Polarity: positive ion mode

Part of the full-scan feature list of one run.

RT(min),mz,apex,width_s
0.32,158.959,9.2e1,26
0.68,146.163,7.3e1,5
0.70,184.958,1.7e2,4
0.70,128.017,1.3e2,5
0.71,223.983,4.8e2,4
0.71,182.957,4.4e2,4
0.71,112.003,3.5e2,5
0.71,640.871,3.4e2,3
0.71,200.968,3.2e2,4
0.71,111.006,3.1e2,4
0.71,639.869,2.7e2,3
0.71,642.861,2.0e2,2
0.71,225.982,1.8e2,3
0.71,384.920,1.5e2,4
0.71,383.924,1.2e2,4
0.71,444.827,1.0e2,3
0.71,526.888,9.8e1,3
0.71,700.775,8.8e1,4
0.71,702.778,8.7e1,4
0.71,527.874,7.6e1,3
0.72,641.861,2.5e2,3
0.72,671.821,2.2e2,4
0.72,669.825,2.0e2,5
0.72,224.988,1.9e2,4
0.72,268.944,1.5e2,4
0.72,114.985,1.5e2,4
0.72,414.877,1.2e2,4
0.72,255.939,1.1e2,3
0.72,643.850,1.1e2,4
0.72,112.966,1.0e2,4
0.72,231.921,9.2e1,3
0.72,214.912,9.0e1,4
0.72,412.910,7.5e1,3
0.73,109.996,7.9e2,3
0.73,213.911,3.1e2,5
0.73,140.958,3.0e2,4
0.73,254.937,2.7e2,4
0.73,638.874,2.3e2,3
0.73,670.833,1.7e2,4
0.73,202.969,1.3e2,4
0.73,151.032,1.2e2,4
0.73,299.894,1.1e2,4
0.73,385.920,8.1e1,4
0.73,270.945,7.9e1,4
0.76,320.859,8.4e2,2
0.78,542.720,7.6e2,3
0.78,458.761,5.6e2,3
0.78,544.720,3.6e2,3
0.78,526.746,3.1e2,3
0.78,274.870,2.9e2,3
0.78,528.745,1.6e2,3
0.78,546.718,1.1e2,3
0.78,444.787,1.0e2,3
0.79,616.666,2.4e2,2
0.79,700.629,1.6e2,2
0.79,702.621,1.3e2,3
0.79,1138.392,9.1e1,3
0.79,290.840,2.6e3,4
0.79,206.877,1.6e3,3
0.79,122.920,1.0e3,3
0.79,292.840,8.9e2,3
0.79,208.882,4.9e2,3
0.79,632.644,3.5e2,3
0.79,716.599,3.1e2,2
0.79,124.921,2.1e2,3
0.79,634.636,2.0e2,3
0.79,374.804,1.4e2,3
0.79,364.786,1.4e2,2
0.79,291.851,1.2e2,3
0.79,448.745,1.1e2,5
0.79,790.546,1.1e2,3
0.79,294.840,1.1e2,4
0.79,724.570,1.0e2,2
0.80,214.844,1.8e2,3
0.80,532.702,1.7e2,2
0.83,185.029,4.6e2,2
0.83,222.025,3.0e2,2
0.83,105.108,1.3e2,3
0.83,340.796,9.5e1,3
0.84,184.069,2.9e2,2
0.84,446.749,1.7e2,2
0.84,305.131,1.6e2,3
0.84,304.144,7.4e1,3
0.85,147.073,3.2e2,4
0.85,258.107,2.3e2,3
0.85,186.015,1.6e2,2
0.85,148.054,5.8e2,3
0.85,130.044,4.5e2,4
0.85,102.052,1.3e2,3
0.86,104.068,2.5e2,2
0.86,215.014,1.5e2,3
0.88,219.022,2.6e2,5
0.88,203.051,7.3e1,4
0.90,455.106,6.4e2,3
0.90,457.108,1.2e2,2
0.90,197.006,7.6e1,2
0.90,138.048,4.6e2,2
0.91,293.054,8.9e2,3
0.92,116.066,3.7e2,2
0.92,263.013,2.0e2,6
0.93,148.058,2.4e2,5
0.94,382.070,9.5e2,5
0.94,543.120,8.7e2,4
0.94,383.071,7.8e2,4
0.94,325.104,3.9e2,2
0.94,335.059,3.9e2,3
0.94,490.172,2.5e2,3
0.94,279.041,1.0e2,3
0.94,503.201,9.7e1,3
0.94,161.089,8.4e1,4
0.95,348.061,9.6e2,2
0.95,127.036,1.9e2,4
0.95,145.047,1.2e2,3
0.95,277.103,1.2e2,3
0.95,123.052,1.1e2,2
0.95,261.033,1.1e2,3
0.95,738.136,1.0e2,3
0.96,276.117,1.8e2,3
0.96,673.164,1.5e2,4
0.96,337.083,8.5e1,3
0.97,859.108,9.1e1,6
0.99,131.088,2.1e2,4
0.99,516.997,1.4e2,6
0.99,130.416,8.0e1,2
1.01,460.195,7.7e1,3
1.01,118.084,1.1e2,5
1.28,118.082,1.4e2,3
1.29,386.021,7.5e1,2
1.30,348.061,8.5e2,3
1.30,131.088,2.5e2,3
1.30,130.811,2.3e2,3
1.30,364.057,1.0e2,3
1.33,185.003,1.6e2,7
1.42,150.056,1.3e2,5
1.42,133.029,7.5e1,6
1.50,169.011,9.6e1,8
1.50,242.985,8.3e1,5
1.52,438.972,1.9e2,6
1.53,139.000,1.9e2,8
1.54,393.976,2.7e2,7
1.54,129.015,2.0e2,7
1.54,437.966,1.9e2,7
1.67,337.083,2.5e2,8
1.67,673.169,8.2e1,6
1.79,322.076,5.7e2,3
1.79,322.581,1.9e2,4
1.79,130.048,1.0e2,5
1.80,643.157,4.7e2,3
1.80,330.052,2.7e2,5
1.80,514.117,1.5e2,4
1.83,113.032,1.1e2,3
1.87,147.039,1.1e2,4
1.87,123.041,1.0e2,3
1.87,484.109,9.6e1,4
1.87,166.057,7.4e1,3
1.88,182.072,7.3e2,2
1.88,613.148,3.4e2,3
1.88,307.071,3.1e2,5
1.88,136.071,2.6e2,3
1.88,407.990,1.4e2,3
1.88,307.578,8.6e1,3
1.89,346.050,2.2e2,3
1.89,101.020,1.7e2,4
1.89,183.080,1.1e2,3
1.95,348.063,2.6e2,3
1.96,132.096,4.8e2,3
1.98,269.105,3.4e2,3
1.99,136.058,2.8e2,3
2.05,152.054,9.6e1,4
2.05,133.102,7.9e1,3
2.14,334.154,1.1e2,4
2.17,229.147,1.3e2,3
2.20,568.127,8.5e1,4
2.27,160.072,1.3e2,2
2.27,203.134,9.8e1,3
2.47,247.122,7.3e1,3
2.52,349.986,3.3e2,2
2.55,120.073,6.4e2,3
2.55,167.087,2.2e2,3
2.55,121.080,1.5e2,3
2.55,131.047,8.2e1,3
2.62,368.091,7.7e1,3
2.66,261.036,9.8e1,4
2.68,281.144,1.1e2,2
2.72,220.114,2.6e2,4
2.74,219.129,1.6e2,3
2.78,404.139,7.2e1,4
2.86,203.134,1.2e2,3
2.86,233.144,9.5e1,4
2.86,219.047,8.1e1,4
2.89,158.959,9.2e1,35
2.93,474.164,5.1e2,3
3.04,298.093,2.5e2,3
3.05,501.113,1.6e2,3
3.09,231.169,9.2e1,3
3.11,229.150,7.1e1,8
3.15,448.183,5.6e2,3
3.15,158.959,9.0e1,10
3.20,205.092,3.9e2,3
3.20,189.067,1.6e2,3
3.23,307.165,9.2e1,3
3.26,561.230,2.7e2,3
3.36,231.165,2.0e2,3
3.40,158.958,9.1e1,9
3.51,611.149,8.0e1,3
3.60,613.120,1.1e2,5
3.60,603.116,7.8e1,4
3.61,581.132,4.1e3,3
3.61,693.066,1.9e2,4
3.61,563.127,9.2e1,3
3.64,177.049,1.4e2,4
3.68,158.959,9.9e1,47
3.70,401.155,8.8e1,4
3.72,581.137,7.7e2,3
3.79,265.150,8.3e1,4
3.80,581.114,6.8e3,5
3.80,1162.282,1.8e2,5
3.80,613.126,1.7e2,7
3.80,608.092,9.4e1,7
3.81,582.142,3.5e3,7
3.81,1741.400,1.9e2,3
3.81,563.125,1.8e2,8
3.81,1214.182,1.3e2,5
3.81,680.054,7.9e1,5
3.81,580.130,2.3e2,5
3.83,579.123,1.5e2,7
3.84,607.594,7.4e1,6
3.85,388.243,8.0e1,3
3.86,408.173,9.3e1,3
3.86,245.183,1.6e2,3
3.88,1145.284,7.4e1,2
3.89,565.138,3.7e3,3
3.89,547.131,9.9e1,2
3.91,723.076,1.1e2,3
3.91,233.079,9.9e1,4
3.92,643.140,1.2e2,5
3.92,633.132,9.8e1,5
3.93,612.152,2.9e3,3
3.93,449.097,2.3e2,3
3.93,664.060,1.7e2,5
3.93,665.065,1.5e2,3
3.93,1221.288,1.4e2,2
3.93,1274.205,1.1e2,3
3.93,609.133,7.6e1,4
3.97,727.197,1.1e2,4
4.00,595.151,1.4e2,4
4.02,337.051,7.9e1,4
4.06,1129.279,2.0e2,3
4.06,245.180,1.8e2,3
4.06,587.128,1.3e2,6
4.06,1694.402,9.7e1,3
4.06,664.061,8.1e1,3
4.07,565.117,6.4e3,3
4.07,566.145,3.7e3,5
4.07,547.133,2.9e2,4
4.07,1693.436,1.2e2,3
4.07,567.343,8.1e1,3
4.08,957.120,1.0e2,4
4.08,727.184,9.0e1,3
4.09,340.067,6.5e2,3
4.09,437.985,9.6e1,4
4.09,434.011,7.7e1,4
4.11,611.155,1.4e2,6
4.12,450.103,4.8e2,3
4.15,773.176,8.3e2,3
4.16,565.132,4.9e3,4
4.16,568.153,1.6e2,3
4.16,587.121,1.3e2,4
4.16,618.062,7.6e1,3
4.17,547.132,2.1e2,4
4.22,158.958,8.8e1,3
4.26,236.173,5.0e2,2
4.27,237.187,7.9e1,3
4.28,1242.209,9.7e1,4
4.29,596.158,2.5e3,4
4.29,433.105,2.4e2,3
4.29,648.067,2.0e2,4
4.30,617.134,1.5e2,4
4.30,649.069,1.5e2,3
4.35,480.213,5.5e2,3
4.36,579.159,2.1e2,4
4.39,757.181,1.6e3,3
4.39,179.067,9.6e1,3
4.41,484.217,7.3e1,4
4.41,790.188,2.0e2,4
4.41,679.069,9.0e1,4
4.42,787.191,5.8e3,3
4.42,626.168,2.8e3,4
4.42,482.230,3.6e2,4
4.42,463.116,1.6e2,3
4.42,678.078,1.4e2,5
4.42,647.149,1.1e2,4
4.42,819.186,7.9e1,4
4.42,841.109,7.9e1,4
4.45,535.133,6.2e2,4
4.45,536.143,2.0e2,4
4.46,480.213,5.5e2,3
4.53,683.130,8.7e2,3
4.53,653.123,1.1e2,3
4.54,579.162,1.2e2,4
4.55,595.155,3.8e2,4
4.55,279.164,1.2e2,3
4.57,433.106,2.8e2,4
4.58,757.182,9.6e2,3
4.59,787.194,1.1e3,3
4.59,579.156,1.2e2,3
4.62,581.140,1.9e2,4
4.63,347.163,1.2e2,2
4.64,339.064,3.2e2,4
4.65,503.185,1.8e2,3
4.66,593.138,1.3e2,3
4.68,147.041,1.2e2,3
4.72,463.114,3.4e2,4
4.74,449.096,1.5e3,3
4.74,450.105,3.9e2,4
4.74,339.066,1.5e2,4
4.78,479.108,1.4e2,4
4.80,158.960,1.2e2,36
4.85,823.193,1.2e2,2
4.85,854.120,1.0e2,4
4.85,801.198,9.5e3,4
4.85,802.213,3.4e3,3
4.85,855.122,1.2e2,4
4.85,177.052,9.9e1,5
4.86,741.188,9.2e2,4
4.88,772.200,3.4e3,4
4.88,493.123,2.5e2,5
4.88,824.118,1.2e2,3
4.89,793.176,1.3e2,4
4.89,825.115,1.2e2,3
4.91,655.174,2.3e2,3
4.96,579.161,2.5e2,3
5.04,639.178,1.8e3,3
5.06,609.169,5.3e2,3
5.09,577.144,2.9e2,4
5.10,158.958,1.2e2,35
5.12,625.164,4.1e2,4
5.14,595.150,1.7e2,5
5.14,552.249,7.5e1,5
5.15,595.160,1.7e2,3
5.15,787.193,7.9e1,4
5.16,771.195,2.3e2,5
5.16,801.206,1.5e2,4
5.17,771.205,2.3e2,4
5.18,639.179,9.0e1,3
5.21,433.104,2.2e2,4
5.23,354.088,7.9e1,4
5.26,859.176,9.7e2,3
5.29,829.168,1.3e2,5
5.29,592.045,7.1e1,4
5.29,493.112,4.2e3,4
5.29,985.244,1.2e3,4
5.29,353.081,1.9e2,3
5.29,492.116,1.1e2,5
5.29,588.065,9.0e1,4
5.30,495.132,4.6e2,4
5.30,331.075,1.1e2,4
5.30,496.144,8.3e1,4
5.31,955.232,1.4e2,3
5.31,1038.150,1.0e2,4
5.33,463.113,1.0e3,4
5.33,214.173,4.5e2,3
5.35,845.194,1.5e2,4
5.46,659.188,1.4e2,5
5.50,831.215,2.7e2,5
5.51,493.127,2.2e2,5
5.53,719.210,2.3e2,4
5.54,689.195,7.2e2,4
5.63,659.182,2.0e2,3
5.65,719.206,9.2e1,5
5.66,719.214,1.1e2,4
5.67,801.210,2.3e2,5
5.72,689.195,8.1e2,4
5.74,771.202,1.1e2,5
5.99,687.173,7.0e1,4
6.00,113.963,7.2e1,52
6.15,689.198,1.2e2,8
6.53,130.965,8.2e1,100
7.02,497.130,7.2e1,4
7.07,331.077,3.6e2,7
7.09,527.148,2.3e2,7
7.14,385.145,7.7e1,6
7.15,351.208,5.8e2,6
7.15,710.359,3.6e2,4
7.15,364.128,2.1e2,6
7.15,195.135,1.9e2,6
7.15,352.220,1.4e2,3
7.15,383.147,1.2e2,7
7.15,713.370,1.2e2,5
7.15,679.427,9.2e1,3
7.15,275.194,5.6e2,7
7.15,293.206,3.8e2,6
7.15,385.151,8.5e1,6
7.18,266.056,8.1e1,4
7.29,527.144,1.4e2,5
7.34,113.963,7.6e1,57
7.51,130.965,7.7e1,77
7.51,165.125,7.3e1,7
7.58,353.223,5.7e2,8
7.58,714.389,3.5e2,5
